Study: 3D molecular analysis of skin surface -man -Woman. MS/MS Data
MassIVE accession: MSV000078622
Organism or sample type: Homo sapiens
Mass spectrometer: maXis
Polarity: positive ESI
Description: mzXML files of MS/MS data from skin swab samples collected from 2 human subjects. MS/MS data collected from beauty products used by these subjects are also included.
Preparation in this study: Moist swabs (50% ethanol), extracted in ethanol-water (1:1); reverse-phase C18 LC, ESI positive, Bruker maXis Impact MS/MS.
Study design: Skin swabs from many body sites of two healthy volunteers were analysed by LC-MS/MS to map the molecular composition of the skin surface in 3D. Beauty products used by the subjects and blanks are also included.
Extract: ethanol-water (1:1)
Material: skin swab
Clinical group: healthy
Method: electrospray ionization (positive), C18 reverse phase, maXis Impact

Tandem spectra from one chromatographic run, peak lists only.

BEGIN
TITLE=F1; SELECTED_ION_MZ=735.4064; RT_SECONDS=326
mz=735.413 int=100
mz=733.461 int=31
mz=726.398 int=18
mz=698.277 int=18
mz=615.081 int=20
mz=593.321 int=18
mz=438.195 int=20
mz=437.234 int=18
mz=437.192 int=32
mz=413.258 int=23
mz=406.252 int=24
mz=337.204 int=18
mz=287.184 int=19
mz=262.157 int=20
mz=245.103 int=19
mz=203.150 int=19
mz=140.087 int=19
mz=123.044 int=22
END

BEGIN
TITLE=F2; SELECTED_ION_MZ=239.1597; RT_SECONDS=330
mz=239.163 int=100
mz=237.114 int=40
mz=229.035 int=34
mz=224.050 int=31
mz=221.193 int=35
mz=181.074 int=25
mz=170.015 int=31
mz=164.073 int=22
mz=163.083 int=41
mz=155.100 int=27
mz=147.079 int=21
mz=137.092 int=29
mz=105.039 int=44
mz=101.947 int=36
mz=98.996 int=29
END

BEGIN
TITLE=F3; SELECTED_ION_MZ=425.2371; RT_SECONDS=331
mz=425.241 int=81
mz=423.731 int=48
mz=423.227 int=100
mz=422.232 int=50
mz=418.242 int=71
mz=400.197 int=55
mz=367.698 int=48
mz=359.161 int=58
mz=347.166 int=50
mz=327.214 int=63
mz=311.135 int=53
mz=306.268 int=50
mz=207.136 int=52
mz=189.107 int=48
mz=177.052 int=48
mz=171.143 int=73
mz=147.086 int=58
mz=102.070 int=49
END

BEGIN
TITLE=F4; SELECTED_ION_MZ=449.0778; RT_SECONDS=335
mz=449.079 int=100
mz=447.266 int=23
mz=446.230 int=16
mz=431.386 int=20
mz=393.268 int=17
mz=393.185 int=19
mz=391.116 int=18
mz=351.150 int=18
mz=347.178 int=17
mz=345.670 int=20
mz=344.107 int=20
mz=301.217 int=18
mz=293.158 int=18
mz=282.254 int=19
mz=277.131 int=17
mz=268.065 int=22
mz=231.094 int=17
mz=125.095 int=20
END

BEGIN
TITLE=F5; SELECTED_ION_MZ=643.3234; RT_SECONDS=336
mz=641.289 int=93
mz=608.326 int=49
mz=600.235 int=43
mz=569.917 int=45
mz=532.750 int=36
mz=491.726 int=37
mz=484.247 int=40
mz=455.291 int=55
mz=455.238 int=50
mz=451.225 int=53
mz=437.201 int=43
mz=401.218 int=67
mz=393.248 int=40
mz=337.127 int=36
mz=263.083 int=37
mz=239.157 int=44
mz=227.129 int=100
mz=221.060 int=43
END

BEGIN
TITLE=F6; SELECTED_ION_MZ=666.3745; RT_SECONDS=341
mz=666.380 int=100
mz=664.399 int=20
mz=663.895 int=22
mz=655.392 int=14
mz=651.363 int=14
mz=645.428 int=13
mz=631.373 int=14
mz=618.674 int=14
mz=592.279 int=14
mz=550.257 int=13
mz=417.214 int=13
mz=368.137 int=13
mz=311.174 int=12
mz=279.156 int=13
mz=278.195 int=16
mz=223.125 int=14
mz=221.140 int=12
mz=199.167 int=15
END

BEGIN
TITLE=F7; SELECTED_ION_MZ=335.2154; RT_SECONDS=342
mz=335.220 int=100
mz=333.198 int=13
mz=320.195 int=12
mz=298.959 int=16
mz=290.166 int=12
mz=281.863 int=10
mz=272.164 int=12
mz=271.088 int=14
mz=251.113 int=11
mz=247.750 int=10
mz=236.132 int=12
mz=223.175 int=13
mz=206.987 int=15
mz=202.773 int=11
mz=184.069 int=12
mz=179.044 int=17
mz=163.116 int=17
mz=148.116 int=15
END

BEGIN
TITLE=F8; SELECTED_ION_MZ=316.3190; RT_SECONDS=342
mz=316.320 int=100
mz=280.254 int=15
mz=279.226 int=12
mz=273.173 int=10
mz=273.146 int=12
mz=261.223 int=12
mz=256.060 int=12
mz=244.213 int=11
mz=194.055 int=11
mz=178.996 int=12
mz=167.113 int=10
mz=157.132 int=10
mz=149.059 int=10
mz=145.178 int=11
mz=145.046 int=9
mz=137.102 int=9
mz=123.109 int=12
mz=106.092 int=9
END

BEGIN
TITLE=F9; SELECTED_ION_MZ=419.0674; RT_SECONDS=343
mz=419.070 int=100
mz=417.255 int=27
mz=408.236 int=10
mz=406.260 int=9
mz=401.460 int=8
mz=395.192 int=10
mz=371.916 int=11
mz=365.165 int=9
mz=348.696 int=8
mz=305.164 int=8
mz=301.939 int=10
mz=292.143 int=10
mz=285.096 int=10
mz=252.755 int=8
mz=251.122 int=8
mz=221.143 int=9
mz=206.022 int=9
mz=135.056 int=9
END

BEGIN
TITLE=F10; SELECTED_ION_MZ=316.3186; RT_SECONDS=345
mz=316.319 int=100
mz=314.335 int=15
mz=302.192 int=12
mz=299.165 int=14
mz=281.228 int=19
mz=280.158 int=14
mz=275.120 int=6
mz=245.081 int=13
mz=213.087 int=11
mz=199.016 int=14
mz=166.139 int=24
mz=163.075 int=12
mz=151.145 int=6
mz=149.064 int=21
mz=138.061 int=18
mz=114.059 int=10
mz=89.102 int=20
mz=76.003 int=10
END

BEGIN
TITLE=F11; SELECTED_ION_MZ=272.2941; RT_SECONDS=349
mz=272.294 int=100
mz=270.312 int=32
mz=239.101 int=8
mz=173.089 int=15
mz=157.032 int=20
mz=119.085 int=16
mz=111.958 int=19
mz=109.098 int=18
END

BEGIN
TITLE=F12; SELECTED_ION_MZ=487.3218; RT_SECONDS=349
mz=487.324 int=100
mz=485.281 int=35
mz=469.254 int=39
mz=407.280 int=42
mz=389.189 int=50
mz=330.212 int=45
mz=320.163 int=36
mz=294.222 int=48
mz=263.167 int=37
mz=249.142 int=39
mz=242.198 int=43
mz=240.976 int=52
mz=240.939 int=45
mz=217.139 int=45
mz=205.121 int=36
mz=193.163 int=35
mz=193.121 int=42
mz=188.120 int=40
END

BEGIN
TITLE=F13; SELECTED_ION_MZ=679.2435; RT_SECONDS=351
mz=605.326 int=35
mz=520.627 int=38
mz=519.243 int=38
mz=494.226 int=40
mz=440.168 int=35
mz=365.177 int=37
mz=365.134 int=100
mz=363.269 int=39
mz=357.295 int=43
mz=349.212 int=35
mz=337.103 int=94
mz=334.093 int=35
mz=298.181 int=41
mz=293.314 int=35
mz=245.231 int=41
mz=235.129 int=35
mz=217.074 int=35
mz=207.135 int=34
END

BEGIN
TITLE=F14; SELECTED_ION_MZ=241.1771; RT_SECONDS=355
mz=241.179 int=100
mz=239.218 int=25
mz=239.175 int=22
mz=227.093 int=20
mz=223.217 int=24
mz=213.238 int=21
mz=207.138 int=25
mz=201.186 int=23
mz=199.066 int=18
mz=194.046 int=25
mz=167.033 int=24
mz=163.075 int=20
END

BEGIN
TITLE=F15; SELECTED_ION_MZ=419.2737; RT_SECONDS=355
mz=419.278 int=100
mz=417.263 int=52
mz=416.774 int=29
mz=389.692 int=34
mz=383.212 int=28
mz=373.264 int=27
mz=333.195 int=27
mz=325.696 int=28
mz=319.188 int=27
mz=311.131 int=53
mz=307.181 int=28
mz=282.150 int=31
mz=154.932 int=27
mz=152.150 int=33
mz=107.088 int=37
mz=105.075 int=29
mz=93.903 int=37
mz=85.081 int=29
END

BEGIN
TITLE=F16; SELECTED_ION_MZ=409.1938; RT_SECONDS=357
mz=407.264 int=91
mz=407.227 int=87
mz=401.014 int=71
mz=394.172 int=80
mz=391.289 int=93
mz=391.241 int=93
mz=377.232 int=71
mz=345.951 int=64
mz=336.145 int=69
mz=335.200 int=100
mz=334.945 int=98
mz=325.175 int=93
mz=309.876 int=80
mz=307.202 int=62
mz=306.382 int=62
mz=298.979 int=91
mz=294.160 int=89
mz=276.210 int=100
END

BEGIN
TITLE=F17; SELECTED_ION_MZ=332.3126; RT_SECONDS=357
mz=332.314 int=100
mz=316.307 int=24
mz=299.055 int=23
mz=293.069 int=18
mz=284.290 int=15
mz=239.231 int=30
mz=225.139 int=22
mz=221.161 int=21
mz=219.206 int=19
mz=201.088 int=32
mz=191.154 int=16
mz=187.112 int=17
mz=169.999 int=19
mz=150.068 int=20
mz=149.055 int=49
mz=131.112 int=17
mz=122.077 int=20
mz=106.037 int=27
END

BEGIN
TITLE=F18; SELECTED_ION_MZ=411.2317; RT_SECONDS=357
mz=411.236 int=100
mz=409.290 int=8
mz=409.221 int=7
mz=367.332 int=8
mz=354.230 int=8
mz=352.120 int=9
mz=308.228 int=7
mz=301.170 int=8
mz=296.185 int=7
mz=295.220 int=7
mz=279.123 int=8
mz=258.176 int=6
mz=257.033 int=9
mz=251.129 int=8
mz=215.021 int=7
mz=213.099 int=9
mz=211.021 int=9
mz=143.087 int=8
END

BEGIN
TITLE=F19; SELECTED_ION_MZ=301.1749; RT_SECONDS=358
mz=301.176 int=100
mz=299.219 int=22
mz=299.172 int=11
mz=284.294 int=13
mz=276.260 int=17
mz=273.999 int=13
mz=261.098 int=10
mz=255.007 int=5
mz=254.280 int=13
mz=240.164 int=13
mz=222.204 int=17
mz=188.169 int=14
mz=169.077 int=12
mz=158.112 int=18
mz=145.102 int=12
mz=136.113 int=7
mz=109.104 int=12
mz=105.065 int=10
END

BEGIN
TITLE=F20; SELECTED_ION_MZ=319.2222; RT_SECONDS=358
mz=319.226 int=100
mz=317.323 int=20
mz=316.983 int=18
mz=303.221 int=18
mz=301.222 int=25
mz=286.062 int=23
mz=280.224 int=23
mz=263.235 int=18
mz=260.131 int=19
mz=258.160 int=23
mz=245.125 int=19
mz=228.957 int=20
mz=207.147 int=22
mz=178.166 int=21
mz=139.109 int=24
mz=135.057 int=20
mz=96.093 int=21
mz=74.962 int=23
END

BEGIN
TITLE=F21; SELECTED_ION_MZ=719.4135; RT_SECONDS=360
mz=719.420 int=100
mz=717.169 int=12
mz=716.404 int=15
mz=715.736 int=11
mz=692.363 int=12
mz=672.146 int=12
mz=665.418 int=11
mz=655.337 int=10
mz=548.281 int=10
mz=547.267 int=14
mz=539.779 int=11
mz=479.245 int=12
mz=416.063 int=12
mz=311.132 int=10
mz=309.188 int=11
mz=233.126 int=10
mz=163.065 int=10
mz=149.058 int=10
END

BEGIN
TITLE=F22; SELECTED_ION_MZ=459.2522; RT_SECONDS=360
mz=459.254 int=100
mz=457.261 int=8
mz=456.750 int=7
mz=449.809 int=7
mz=448.771 int=12
mz=439.288 int=7
mz=425.301 int=7
mz=417.762 int=6
mz=390.250 int=8
mz=287.147 int=6
mz=274.144 int=7
mz=263.137 int=8
mz=243.122 int=10
mz=219.120 int=7
mz=210.123 int=7
mz=199.172 int=14
mz=192.108 int=8
mz=151.116 int=6
END

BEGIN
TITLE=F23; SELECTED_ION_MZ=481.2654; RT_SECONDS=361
mz=481.268 int=100
mz=479.278 int=8
mz=479.221 int=9
mz=478.794 int=5
mz=470.273 int=9
mz=465.352 int=5
mz=463.838 int=5
mz=457.205 int=5
mz=429.284 int=6
mz=320.170 int=5
mz=318.019 int=6
mz=285.174 int=6
mz=255.141 int=5
mz=242.279 int=5
mz=200.176 int=8
mz=199.166 int=10
mz=198.205 int=5
mz=140.080 int=7
END

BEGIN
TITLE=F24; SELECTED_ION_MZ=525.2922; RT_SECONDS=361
mz=525.288 int=100
mz=523.319 int=10
mz=522.812 int=13
mz=515.274 int=10
mz=514.300 int=14
mz=507.384 int=12
mz=504.273 int=14
mz=503.273 int=12
mz=475.210 int=12
mz=465.290 int=10
mz=459.255 int=12
mz=411.210 int=12
mz=405.110 int=10
mz=373.242 int=11
mz=366.098 int=11
mz=323.212 int=11
mz=257.272 int=11
mz=199.169 int=30
END

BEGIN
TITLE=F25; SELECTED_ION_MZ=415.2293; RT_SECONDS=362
mz=413.262 int=100
mz=401.680 int=76
mz=371.191 int=57
mz=359.105 int=56
mz=358.208 int=60
mz=349.198 int=57
mz=334.203 int=54
mz=333.172 int=57
mz=305.182 int=70
mz=281.138 int=84
mz=263.076 int=56
mz=243.122 int=60
mz=227.054 int=67
mz=222.789 int=63
mz=202.108 int=67
mz=160.087 int=63
mz=119.083 int=67
mz=82.098 int=76
END

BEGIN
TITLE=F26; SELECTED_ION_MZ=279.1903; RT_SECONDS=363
mz=279.190 int=100
mz=277.217 int=23
mz=277.182 int=24
mz=277.091 int=33
mz=270.092 int=23
mz=264.175 int=36
mz=263.160 int=35
mz=242.983 int=19
mz=192.141 int=30
mz=167.979 int=26
mz=166.124 int=52
mz=164.114 int=31
mz=154.044 int=36
mz=117.065 int=33
mz=113.056 int=36
END

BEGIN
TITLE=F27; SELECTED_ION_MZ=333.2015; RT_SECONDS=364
mz=333.205 int=100
mz=331.222 int=33
mz=331.187 int=21
mz=327.152 int=30
mz=325.376 int=16
mz=316.194 int=20
mz=315.189 int=40
mz=308.068 int=23
mz=271.192 int=15
mz=270.187 int=15
mz=263.157 int=33
mz=228.250 int=7
mz=228.207 int=32
mz=222.142 int=15
mz=218.876 int=14
mz=178.084 int=6
mz=149.058 int=25
mz=146.101 int=25
END

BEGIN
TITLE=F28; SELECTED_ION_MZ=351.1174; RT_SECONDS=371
mz=351.121 int=100
mz=342.675 int=18
mz=332.262 int=11
mz=331.309 int=14
mz=331.225 int=12
mz=309.144 int=14
mz=303.123 int=14
mz=291.266 int=15
mz=290.190 int=16
mz=289.157 int=16
mz=282.113 int=13
mz=253.145 int=11
mz=246.142 int=15
mz=228.788 int=12
mz=217.215 int=14
mz=209.114 int=17
mz=161.096 int=15
mz=155.132 int=12
END

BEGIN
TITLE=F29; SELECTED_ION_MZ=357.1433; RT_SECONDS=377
mz=357.144 int=100
mz=355.147 int=51
mz=339.286 int=22
mz=333.174 int=30
mz=332.193 int=25
mz=331.186 int=22
mz=315.182 int=25
mz=313.168 int=22
mz=312.981 int=24
mz=311.156 int=26
mz=305.686 int=27
mz=305.262 int=21
mz=267.280 int=27
mz=258.125 int=24
mz=245.147 int=21
mz=238.277 int=26
mz=217.227 int=22
mz=165.163 int=29
END

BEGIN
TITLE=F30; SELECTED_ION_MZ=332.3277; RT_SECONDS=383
mz=332.328 int=100
mz=319.697 int=13
mz=315.175 int=10
mz=314.208 int=11
mz=293.178 int=11
mz=251.107 int=9
mz=246.145 int=9
mz=245.147 int=12
mz=212.236 int=21
mz=158.969 int=9
mz=137.125 int=8
mz=119.084 int=21
mz=118.140 int=16
mz=118.071 int=10
mz=117.072 int=10
mz=108.088 int=9
mz=103.055 int=8
mz=94.856 int=14
END

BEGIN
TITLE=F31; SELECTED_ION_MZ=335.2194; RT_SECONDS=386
mz=333.333 int=100
mz=333.203 int=49
mz=333.159 int=56
mz=332.324 int=60
mz=314.353 int=44
mz=311.227 int=57
mz=296.188 int=49
mz=293.134 int=56
mz=291.225 int=54
mz=269.187 int=46
mz=265.192 int=56
mz=255.058 int=52
mz=248.901 int=57
mz=247.126 int=71
mz=198.129 int=62
mz=185.807 int=25
mz=119.081 int=83
END

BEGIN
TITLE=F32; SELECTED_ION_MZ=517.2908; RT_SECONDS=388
mz=517.291 int=100
mz=515.496 int=16
mz=515.314 int=50
mz=507.698 int=17
mz=507.604 int=15
mz=506.309 int=19
mz=499.334 int=16
mz=486.001 int=18
mz=477.295 int=18
mz=472.861 int=16
mz=425.273 int=15
mz=417.774 int=16
mz=388.707 int=17
mz=369.229 int=20
mz=352.703 int=16
mz=324.687 int=20
mz=307.180 int=18
mz=227.202 int=33
END

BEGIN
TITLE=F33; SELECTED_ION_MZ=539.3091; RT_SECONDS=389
mz=539.307 int=100
mz=537.330 int=99
mz=536.824 int=55
mz=529.324 int=20
mz=527.274 int=26
mz=525.286 int=18
mz=525.060 int=19
mz=521.302 int=25
mz=518.541 int=18
mz=511.877 int=23
mz=473.749 int=23
mz=384.035 int=24
mz=370.210 int=22
mz=263.196 int=20
mz=254.140 int=24
mz=229.122 int=26
mz=175.113 int=19
mz=137.174 int=21
END

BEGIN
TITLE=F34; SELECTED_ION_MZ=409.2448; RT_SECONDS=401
mz=409.243 int=100
mz=407.227 int=22
mz=393.709 int=19
mz=390.686 int=21
mz=364.282 int=18
mz=362.219 int=23
mz=357.187 int=22
mz=339.156 int=20
mz=307.215 int=22
mz=307.159 int=19
mz=304.042 int=23
mz=285.153 int=20
mz=277.111 int=20
mz=243.137 int=20
mz=238.105 int=19
mz=228.198 int=23
mz=151.108 int=18
mz=119.141 int=25
END

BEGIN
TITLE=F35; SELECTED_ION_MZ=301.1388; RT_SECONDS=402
mz=301.142 int=100
mz=293.099 int=13
mz=286.270 int=19
mz=276.276 int=11
mz=263.195 int=16
mz=258.262 int=18
mz=246.088 int=11
mz=245.080 int=21
mz=239.144 int=15
mz=221.104 int=13
mz=162.141 int=20
mz=149.138 int=19
mz=145.103 int=25
END

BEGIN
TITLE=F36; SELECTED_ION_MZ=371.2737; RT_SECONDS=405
mz=371.277 int=100
mz=369.273 int=26
mz=369.188 int=23
mz=369.111 int=18
mz=354.304 int=19
mz=345.085 int=15
mz=341.685 int=23
mz=337.313 int=24
mz=335.291 int=20
mz=333.202 int=18
mz=310.924 int=19
mz=197.153 int=24
mz=197.074 int=9
mz=191.107 int=19
mz=153.096 int=24
mz=137.986 int=18
mz=109.891 int=5
END

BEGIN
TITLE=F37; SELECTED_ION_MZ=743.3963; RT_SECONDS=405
mz=741.455 int=10
mz=740.493 int=9
mz=682.115 int=10
mz=673.312 int=9
mz=672.385 int=11
mz=636.906 int=8
mz=547.398 int=8
mz=484.367 int=45
mz=483.370 int=100
mz=466.344 int=8
mz=441.740 int=8
mz=384.212 int=15
mz=383.208 int=31
mz=299.062 int=8
mz=255.229 int=12
mz=248.210 int=8
mz=125.095 int=11
mz=98.985 int=10
END

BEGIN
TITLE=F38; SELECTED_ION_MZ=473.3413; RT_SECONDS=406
mz=473.346 int=100
mz=471.338 int=17
mz=471.257 int=24
mz=470.766 int=15
mz=466.697 int=21
mz=451.160 int=13
mz=441.263 int=17
mz=435.296 int=15
mz=431.286 int=13
mz=398.419 int=16
mz=337.105 int=14
mz=329.171 int=20
mz=327.257 int=14
mz=309.011 int=14
mz=289.218 int=18
mz=268.149 int=16
mz=188.148 int=12
mz=177.113 int=12
END

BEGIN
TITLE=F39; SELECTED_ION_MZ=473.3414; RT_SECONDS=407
mz=473.347 int=100
mz=457.200 int=15
mz=441.343 int=18
mz=433.343 int=13
mz=423.784 int=12
mz=399.724 int=14
mz=363.998 int=13
mz=352.695 int=15
mz=325.980 int=12
mz=317.207 int=13
mz=263.173 int=14
mz=261.108 int=15
mz=252.828 int=13
mz=214.904 int=15
mz=156.992 int=13
mz=129.073 int=15
mz=101.903 int=20
mz=76.892 int=12
END

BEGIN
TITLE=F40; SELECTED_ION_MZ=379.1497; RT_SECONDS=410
mz=379.151 int=100
mz=377.228 int=7
mz=363.190 int=6
mz=363.140 int=6
mz=362.238 int=9
mz=355.159 int=10
mz=351.694 int=9
mz=351.142 int=9
mz=349.191 int=8
mz=320.223 int=6
mz=319.220 int=7
mz=300.096 int=7
mz=280.234 int=6
mz=256.736 int=10
mz=239.055 int=6
mz=227.063 int=9
mz=192.083 int=7
mz=135.059 int=7
END

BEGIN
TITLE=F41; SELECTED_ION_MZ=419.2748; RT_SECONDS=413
mz=419.275 int=100
mz=417.379 int=13
mz=416.709 int=7
mz=415.276 int=6
mz=395.810 int=6
mz=341.670 int=6
mz=340.696 int=8
mz=338.690 int=6
mz=333.158 int=12
mz=320.209 int=6
mz=296.318 int=7
mz=293.141 int=6
mz=274.932 int=6
mz=232.130 int=7
mz=229.864 int=6
mz=213.151 int=7
mz=194.790 int=6
mz=109.067 int=7
END

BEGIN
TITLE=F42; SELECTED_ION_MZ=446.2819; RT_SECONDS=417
mz=446.284 int=100
mz=444.345 int=7
mz=443.806 int=8
mz=443.340 int=11
mz=441.502 int=4
mz=435.802 int=3
mz=435.310 int=4
mz=427.266 int=3
mz=400.703 int=4
mz=365.188 int=4
mz=354.226 int=3
mz=351.205 int=3
mz=293.175 int=4
mz=289.797 int=3
mz=265.170 int=4
mz=232.965 int=3
mz=144.077 int=3
mz=108.086 int=4
END

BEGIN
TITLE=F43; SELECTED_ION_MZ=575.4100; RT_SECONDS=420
mz=575.412 int=100
mz=573.316 int=5
mz=566.482 int=6
mz=558.354 int=5
mz=550.327 int=6
mz=542.849 int=6
mz=494.324 int=5
mz=419.215 int=5
mz=413.347 int=6
mz=403.173 int=5
mz=395.228 int=5
mz=375.413 int=5
mz=337.105 int=5
mz=316.958 int=5
mz=245.074 int=5
mz=231.109 int=5
mz=137.092 int=5
mz=93.070 int=5
END

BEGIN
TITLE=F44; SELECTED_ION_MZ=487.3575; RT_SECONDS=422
mz=487.358 int=100
mz=481.792 int=4
mz=468.762 int=5
mz=451.329 int=4
mz=451.215 int=4
mz=437.300 int=4
mz=434.213 int=3
mz=428.220 int=4
mz=399.266 int=4
mz=389.177 int=4
mz=385.307 int=5
mz=358.335 int=4
mz=356.285 int=3
mz=287.173 int=5
mz=249.145 int=4
mz=233.153 int=3
mz=209.114 int=4
mz=104.050 int=4
END

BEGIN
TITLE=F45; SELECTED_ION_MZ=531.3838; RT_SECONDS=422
mz=531.383 int=100
mz=529.090 int=5
mz=528.335 int=5
mz=511.327 int=5
mz=495.386 int=4
mz=488.170 int=4
mz=475.262 int=5
mz=469.767 int=5
mz=469.530 int=4
mz=423.247 int=5
mz=387.287 int=4
mz=362.856 int=5
mz=343.283 int=4
mz=333.242 int=6
mz=317.792 int=4
mz=255.236 int=4
mz=228.788 int=4
mz=180.153 int=5
END

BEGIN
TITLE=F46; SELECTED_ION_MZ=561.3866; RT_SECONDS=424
mz=559.502 int=71
mz=559.335 int=100
mz=507.782 int=93
mz=503.285 int=78
mz=495.349 int=69
mz=494.297 int=84
mz=493.342 int=66
mz=484.251 int=68
mz=461.760 int=85
mz=453.327 int=97
mz=422.305 int=63
mz=412.191 int=78
mz=234.205 int=74
mz=225.112 int=71
mz=210.122 int=90
mz=201.155 int=66
mz=98.034 int=88
mz=89.942 int=62
END

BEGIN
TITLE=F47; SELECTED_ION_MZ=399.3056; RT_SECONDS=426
mz=399.307 int=100
mz=397.275 int=4
mz=382.321 int=4
mz=354.773 int=4
mz=339.096 int=4
mz=329.753 int=4
mz=319.277 int=4
mz=314.250 int=4
mz=312.298 int=5
mz=304.136 int=4
mz=283.264 int=4
mz=263.079 int=4
mz=249.255 int=4
mz=249.183 int=4
mz=231.281 int=5
mz=227.132 int=4
mz=192.193 int=5
mz=191.176 int=4
END

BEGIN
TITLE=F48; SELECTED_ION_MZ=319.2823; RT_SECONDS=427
mz=285.910 int=51
mz=255.214 int=47
mz=213.224 int=46
mz=171.023 int=55
mz=151.115 int=99
mz=151.095 int=100
mz=145.089 int=74
mz=133.081 int=73
mz=97.104 int=55
END

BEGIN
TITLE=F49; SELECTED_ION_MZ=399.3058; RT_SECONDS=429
mz=399.308 int=100
mz=397.312 int=5
mz=397.216 int=7
mz=395.726 int=5
mz=385.323 int=6
mz=381.290 int=5
mz=368.263 int=6
mz=365.233 int=5
mz=330.237 int=5
mz=322.993 int=5
mz=312.298 int=6
mz=311.296 int=5
mz=303.092 int=5
mz=281.238 int=5
mz=239.902 int=5
mz=229.071 int=6
mz=225.052 int=6
mz=174.011 int=5
END

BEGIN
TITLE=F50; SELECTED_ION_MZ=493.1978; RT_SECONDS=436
mz=491.385 int=23
mz=491.332 int=16
mz=479.392 int=15
mz=451.324 int=15
mz=427.216 int=15
mz=426.215 int=22
mz=425.212 int=100
mz=421.279 int=16
mz=417.997 int=16
mz=411.221 int=19
mz=391.221 int=19
mz=366.203 int=17
mz=343.763 int=19
mz=252.085 int=15
mz=213.163 int=15
mz=159.054 int=17
mz=143.109 int=20
mz=105.028 int=15
END

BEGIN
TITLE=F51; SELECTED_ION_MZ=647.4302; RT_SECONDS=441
mz=647.430 int=100
mz=645.418 int=17
mz=645.196 int=12
mz=635.419 int=8
mz=621.355 int=11
mz=596.874 int=8
mz=479.314 int=8
mz=399.230 int=8
mz=365.146 int=8
mz=333.202 int=8
mz=317.171 int=8
mz=313.178 int=8
mz=233.116 int=7
mz=204.133 int=9
mz=151.042 int=8
mz=129.068 int=9
mz=124.915 int=8
mz=106.077 int=7
END

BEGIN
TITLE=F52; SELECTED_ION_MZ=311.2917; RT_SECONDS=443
mz=309.136 int=82
mz=296.287 int=73
mz=286.173 int=50
mz=278.265 int=68
mz=254.115 int=50
mz=247.239 int=62
mz=240.223 int=100
mz=227.195 int=55
mz=219.215 int=60
mz=197.841 int=97
mz=185.154 int=87
mz=177.155 int=75
mz=167.143 int=62
mz=164.152 int=78
mz=149.131 int=73
mz=131.084 int=55
mz=111.082 int=53
mz=107.080 int=67
END

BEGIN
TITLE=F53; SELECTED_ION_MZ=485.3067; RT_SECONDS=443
mz=485.302 int=100
mz=482.309 int=38
mz=470.354 int=41
mz=470.307 int=40
mz=438.779 int=41
mz=427.216 int=39
mz=403.161 int=32
mz=397.145 int=37
mz=361.228 int=48
mz=327.304 int=34
mz=319.095 int=50
mz=301.103 int=35
mz=279.182 int=32
mz=265.101 int=36
mz=256.239 int=32
mz=241.069 int=39
mz=217.098 int=42
mz=203.176 int=44
END

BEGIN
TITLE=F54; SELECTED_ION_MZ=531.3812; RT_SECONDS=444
mz=531.383 int=100
mz=529.695 int=8
mz=529.357 int=14
mz=529.246 int=13
mz=528.326 int=9
mz=528.294 int=8
mz=511.400 int=12
mz=502.745 int=9
mz=458.064 int=10
mz=424.153 int=8
mz=313.274 int=8
mz=306.208 int=8
mz=273.110 int=9
mz=245.072 int=9
mz=224.092 int=9
mz=209.074 int=11
mz=183.104 int=9
mz=144.888 int=8
END

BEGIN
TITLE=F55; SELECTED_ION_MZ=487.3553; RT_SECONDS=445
mz=487.361 int=100
mz=485.237 int=10
mz=469.328 int=11
mz=458.797 int=11
mz=415.199 int=9
mz=404.653 int=10
mz=339.301 int=11
mz=314.208 int=9
mz=313.281 int=8
mz=309.673 int=9
mz=307.272 int=9
mz=305.290 int=9
mz=281.191 int=9
mz=279.851 int=10
mz=209.077 int=9
mz=188.161 int=11
mz=163.989 int=8
mz=123.115 int=11
END

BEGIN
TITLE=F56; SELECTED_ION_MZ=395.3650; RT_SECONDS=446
mz=395.363 int=100
mz=377.325 int=16
mz=337.230 int=11
mz=245.892 int=10
mz=215.175 int=8
mz=209.221 int=10
mz=200.143 int=8
mz=178.078 int=8
mz=173.141 int=9
mz=161.131 int=11
mz=159.123 int=9
mz=145.102 int=13
mz=134.105 int=9
mz=133.108 int=13
mz=131.087 int=10
mz=117.074 int=8
mz=111.117 int=9
mz=107.082 int=10
END

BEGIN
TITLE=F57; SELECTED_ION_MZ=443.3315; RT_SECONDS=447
mz=443.333 int=100
mz=435.903 int=9
mz=425.314 int=8
mz=395.232 int=9
mz=384.656 int=9
mz=381.186 int=9
mz=373.257 int=8
mz=360.143 int=9
mz=357.308 int=10
mz=354.931 int=8
mz=327.005 int=8
mz=326.210 int=9
mz=213.076 int=10
mz=209.215 int=8
mz=207.116 int=8
mz=174.111 int=8
mz=163.141 int=8
mz=123.969 int=9
END

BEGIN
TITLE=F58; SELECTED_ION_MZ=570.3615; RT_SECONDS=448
mz=570.365 int=100
mz=568.830 int=5
mz=568.500 int=5
mz=568.387 int=7
mz=568.153 int=7
mz=567.993 int=7
mz=567.885 int=12
mz=567.382 int=11
mz=567.084 int=5
mz=553.390 int=5
mz=536.962 int=5
mz=524.299 int=5
mz=461.757 int=5
mz=394.366 int=5
mz=330.230 int=5
mz=319.213 int=6
mz=303.137 int=5
mz=191.130 int=5
END

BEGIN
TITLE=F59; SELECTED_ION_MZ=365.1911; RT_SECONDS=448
mz=365.195 int=100
mz=363.223 int=12
mz=357.922 int=7
mz=332.694 int=3
mz=326.152 int=10
mz=297.210 int=8
mz=196.809 int=8
mz=189.047 int=1
mz=171.099 int=9
mz=169.930 int=8
mz=101.011 int=9
END

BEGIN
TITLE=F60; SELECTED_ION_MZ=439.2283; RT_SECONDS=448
mz=439.231 int=100
mz=437.297 int=28
mz=424.239 int=17
mz=386.951 int=22
mz=367.260 int=19
mz=367.222 int=17
mz=343.726 int=19
mz=305.165 int=20
mz=299.272 int=17
mz=244.203 int=18
mz=233.232 int=18
mz=230.051 int=19
mz=227.138 int=24
mz=222.195 int=17
mz=171.107 int=21
mz=165.089 int=20
mz=150.009 int=28
mz=95.085 int=20
END

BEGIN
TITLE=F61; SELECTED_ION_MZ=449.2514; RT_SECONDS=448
mz=447.359 int=22
mz=447.313 int=28
mz=429.325 int=32
mz=420.255 int=33
mz=410.217 int=31
mz=410.185 int=25
mz=387.370 int=25
mz=371.292 int=40
mz=370.298 int=52
mz=369.298 int=100
mz=369.234 int=29
mz=369.166 int=35
mz=365.233 int=23
mz=364.260 int=31
mz=337.230 int=56
mz=298.797 int=39
mz=274.114 int=22
mz=207.038 int=23
END

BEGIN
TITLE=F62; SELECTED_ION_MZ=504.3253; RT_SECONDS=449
mz=504.326 int=100
mz=502.354 int=6
mz=502.338 int=11
mz=501.849 int=11
mz=501.379 int=7
mz=497.258 int=5
mz=493.347 int=5
mz=493.227 int=6
mz=482.269 int=5
mz=465.236 int=6
mz=449.247 int=5
mz=443.281 int=5
mz=407.746 int=4
mz=406.252 int=6
mz=275.047 int=5
mz=253.196 int=5
mz=233.132 int=5
mz=175.037 int=5
END

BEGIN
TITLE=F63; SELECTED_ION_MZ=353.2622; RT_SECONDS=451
mz=351.284 int=23
mz=351.250 int=28
mz=351.179 int=24
mz=337.259 int=27
mz=336.287 int=29
mz=333.275 int=32
mz=332.301 int=24
mz=332.287 int=33
mz=331.301 int=100
mz=313.291 int=34
mz=311.276 int=29
mz=311.104 int=45
mz=292.715 int=22
mz=273.179 int=21
mz=195.093 int=32
mz=147.081 int=26
mz=101.037 int=27
mz=100.053 int=26
END

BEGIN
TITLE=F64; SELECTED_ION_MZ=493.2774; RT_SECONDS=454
mz=460.302 int=18
mz=443.352 int=23
mz=425.204 int=25
mz=415.329 int=22
mz=414.332 int=26
mz=413.327 int=100
mz=381.380 int=25
mz=378.335 int=18
mz=377.213 int=24
mz=364.150 int=19
mz=339.280 int=18
mz=308.732 int=19
mz=227.057 int=20
mz=206.932 int=26
mz=189.902 int=17
mz=141.090 int=19
mz=139.116 int=26
mz=117.067 int=19
END

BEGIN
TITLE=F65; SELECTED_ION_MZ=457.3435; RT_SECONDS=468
mz=457.346 int=100
mz=455.266 int=10
mz=442.355 int=8
mz=439.321 int=8
mz=425.325 int=10
mz=400.783 int=13
mz=384.734 int=10
mz=285.261 int=8
mz=283.261 int=10
mz=281.789 int=15
mz=278.036 int=8
mz=250.155 int=12
mz=239.120 int=10
mz=233.122 int=11
mz=231.167 int=11
mz=216.181 int=11
mz=155.080 int=16
mz=145.109 int=13
END

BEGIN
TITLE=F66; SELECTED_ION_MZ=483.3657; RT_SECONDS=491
mz=483.366 int=100
mz=481.355 int=4
mz=481.276 int=5
mz=452.807 int=5
mz=452.300 int=13
mz=439.141 int=3
mz=425.358 int=3
mz=372.015 int=4
mz=310.132 int=3
mz=227.127 int=5
mz=210.118 int=4
mz=172.104 int=5
mz=171.102 int=5
mz=170.870 int=3
mz=143.102 int=3
mz=128.953 int=4
mz=125.101 int=3
mz=105.053 int=3
END

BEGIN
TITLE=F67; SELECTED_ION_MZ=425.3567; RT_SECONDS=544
mz=425.361 int=100
mz=422.199 int=3
mz=419.656 int=4
mz=409.311 int=3
mz=395.054 int=3
mz=390.152 int=3
mz=375.788 int=5
mz=372.273 int=4
mz=365.119 int=3
mz=359.150 int=3
mz=357.823 int=4
mz=354.162 int=6
mz=340.006 int=3
mz=336.320 int=5
mz=288.771 int=4
mz=245.761 int=4
mz=238.886 int=4
mz=193.944 int=4
END

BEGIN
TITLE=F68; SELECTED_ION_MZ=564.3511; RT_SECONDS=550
mz=564.356 int=100
mz=562.613 int=6
mz=562.451 int=6
mz=562.361 int=8
mz=561.878 int=15
mz=561.774 int=6
mz=561.399 int=13
mz=560.895 int=11
mz=556.353 int=6
mz=550.416 int=6
mz=524.750 int=6
mz=493.245 int=6
mz=430.914 int=19
mz=362.927 int=19
mz=360.759 int=6
mz=226.951 int=12
mz=157.095 int=6
mz=84.917 int=7
END

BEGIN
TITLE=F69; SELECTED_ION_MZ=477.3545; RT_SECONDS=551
mz=477.352 int=100
mz=474.972 int=29
mz=443.797 int=22
mz=440.156 int=27
mz=438.346 int=29
mz=435.346 int=20
mz=433.364 int=27
mz=407.196 int=20
mz=376.904 int=19
mz=365.264 int=18
mz=301.176 int=18
mz=273.021 int=22
mz=270.986 int=18
mz=260.134 int=26
mz=254.280 int=29
mz=251.044 int=22
mz=206.892 int=25
mz=169.049 int=29
END

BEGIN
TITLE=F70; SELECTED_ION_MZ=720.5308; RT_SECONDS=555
mz=720.527 int=50
mz=718.501 int=57
mz=718.466 int=46
mz=717.786 int=54
mz=717.459 int=65
mz=717.108 int=100
mz=716.858 int=47
mz=716.760 int=48
mz=704.406 int=49
mz=685.450 int=53
mz=678.433 int=48
mz=653.391 int=52
mz=514.907 int=48
mz=447.900 int=75
mz=360.354 int=55
mz=249.868 int=68
mz=212.904 int=75
mz=158.966 int=94
END

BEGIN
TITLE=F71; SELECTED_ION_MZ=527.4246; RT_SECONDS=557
mz=527.423 int=100
mz=525.584 int=23
mz=525.425 int=23
mz=524.339 int=29
mz=515.856 int=18
mz=475.266 int=18
mz=428.232 int=18
mz=416.318 int=24
mz=392.103 int=24
mz=388.043 int=23
mz=379.012 int=22
mz=355.883 int=23
mz=334.238 int=24
mz=320.871 int=21
mz=226.952 int=25
mz=187.130 int=29
mz=184.891 int=24
mz=75.105 int=18
END

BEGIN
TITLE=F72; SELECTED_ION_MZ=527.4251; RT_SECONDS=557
mz=527.427 int=100
mz=525.434 int=6
mz=525.403 int=8
mz=525.361 int=7
mz=524.503 int=6
mz=524.370 int=10
mz=511.446 int=5
mz=504.254 int=6
mz=471.563 int=6
mz=426.233 int=8
mz=396.197 int=6
mz=371.026 int=6
mz=369.329 int=8
mz=338.744 int=6
mz=327.173 int=7
mz=272.127 int=8
mz=226.946 int=7
mz=199.139 int=5
END

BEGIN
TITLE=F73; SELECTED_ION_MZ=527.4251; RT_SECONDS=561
mz=525.426 int=27
mz=525.415 int=30
mz=525.372 int=42
mz=524.854 int=50
mz=524.595 int=35
mz=524.353 int=100
mz=523.734 int=38
mz=521.704 int=47
mz=509.538 int=42
mz=489.468 int=46
mz=467.389 int=39
mz=463.970 int=44
mz=394.891 int=29
mz=305.157 int=27
mz=226.958 int=46
mz=201.133 int=48
mz=196.971 int=38
mz=109.060 int=30
END

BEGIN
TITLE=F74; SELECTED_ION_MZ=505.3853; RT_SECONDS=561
mz=505.382 int=100
mz=503.372 int=16
mz=503.330 int=16
mz=502.371 int=11
mz=502.317 int=17
mz=473.437 int=15
mz=472.753 int=18
mz=437.179 int=13
mz=411.763 int=16
mz=388.859 int=16
mz=369.957 int=14
mz=348.722 int=10
mz=339.096 int=18
mz=305.119 int=22
mz=284.012 int=24
mz=282.745 int=14
mz=219.914 int=11
mz=164.048 int=9
END
